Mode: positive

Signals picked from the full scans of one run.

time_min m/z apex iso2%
17.08 556.444 1.9e2 -
17.08 534.476 1.8e2 -
17.08 523.481 1.8e2 -
17.08 599.505 1.8e2 -
17.08 495.444 1.8e2 -
17.08 455.413 1.8e2 -
17.08 509.457 1.8e2 -
17.08 649.588 1.8e2 -
17.08 633.543 1.8e2 -
17.09 614.499 2.7e2 -
17.09 440.356 2.7e2 -
17.09 531.438 2.3e2 -
17.09 529.422 2.3e2 -
17.09 608.589 2.2e2 -
17.09 600.498 2.2e2 -
17.09 579.520 2.1e2 -
17.09 503.411 2.1e2 -
17.09 586.485 1.8e2 -
17.10 454.400 3.9e2 -
17.10 616.522 2.5e2 -
17.10 482.414 2.5e2 -
17.10 524.491 2.3e2 -
17.10 526.427 2.1e2 -
17.10 602.528 2.1e2 -
17.10 615.504 2.0e2 -
17.10 634.605 1.9e2 -
17.10 539.506 1.9e2 -
17.10 410.343 1.9e2 -
17.10 658.507 1.9e2 -
17.10 542.435 1.9e2 -
17.10 537.491 1.9e2 -
17.11 550.503 2.7e2 -
17.11 552.524 2.4e2 -
17.11 461.372 2.1e2 -
17.11 575.502 1.8e2 -
17.11 564.519 2.9e2 -
17.11 632.572 2.2e2 -
17.12 560.487 1.8e2 -
17.13 590.535 2.3e2 -
17.13 557.455 2.2e2 -
17.13 522.477 2.1e2 -
17.13 493.426 1.9e2 -
17.13 633.557 1.9e2 -
17.13 646.593 1.9e2 -
17.14 454.383 2.6e2 -
17.14 523.481 1.9e2 -
17.15 484.380 3.0e2 -
17.15 572.455 2.7e2 -
17.15 576.518 2.5e2 -
17.15 604.550 2.3e2 -
17.15 656.550 2.1e2 -
17.15 536.492 2.1e2 -
17.15 533.462 2.1e2 -
17.15 538.510 2.0e2 -
17.15 506.442 1.7e2 -
17.16 580.558 2.6e2 -
17.16 594.579 2.2e2 -
17.16 547.473 2.1e2 -
17.16 523.474 2.1e2 -
17.16 501.403 1.8e2 -
17.17 563.473 3.6e2 -
17.17 528.410 2.7e2 -
17.17 592.554 2.6e2 -
17.17 585.472 2.4e2 -
17.17 493.433 2.1e2 -
17.17 515.417 1.9e2 -
17.17 498.392 1.9e2 -
17.17 401.281 1.9e2 -
17.17 543.447 1.9e2 -
17.17 527.423 1.9e2 -
17.17 583.474 1.8e2 -
17.17 393.310 1.7e2 -
17.17 571.464 2.6e2 -
17.17 586.481 2.1e2 -
17.17 491.415 2.1e2 -
17.17 545.460 2.0e2 -
17.17 603.518 2.0e2 -
17.17 542.433 1.8e2 -
17.18 564.507 3.2e2 -
17.18 578.539 2.8e2 -
17.18 487.382 2.2e2 -
17.18 634.597 2.2e2 -
17.18 628.532 1.9e2 -
17.18 459.349 1.8e2 -
17.18 599.509 1.7e2 -
17.19 594.547 3.7e2 -
17.19 606.574 2.7e2 -
17.20 587.493 1.9e2 -
17.21 552.530 2.1e2 -
17.21 608.589 2.1e2 -
17.21 451.389 1.8e2 -
17.22 524.489 2.1e2 -
17.22 102.126 1.9e2 -
17.22 520.460 1.7e2 -
17.22 494.437 1.7e2 -
17.23 536.489 2.3e2 -
17.23 493.427 2.0e2 -
17.24 570.460 2.3e2 -
17.24 468.391 2.1e2 -
17.24 601.501 2.0e2 -
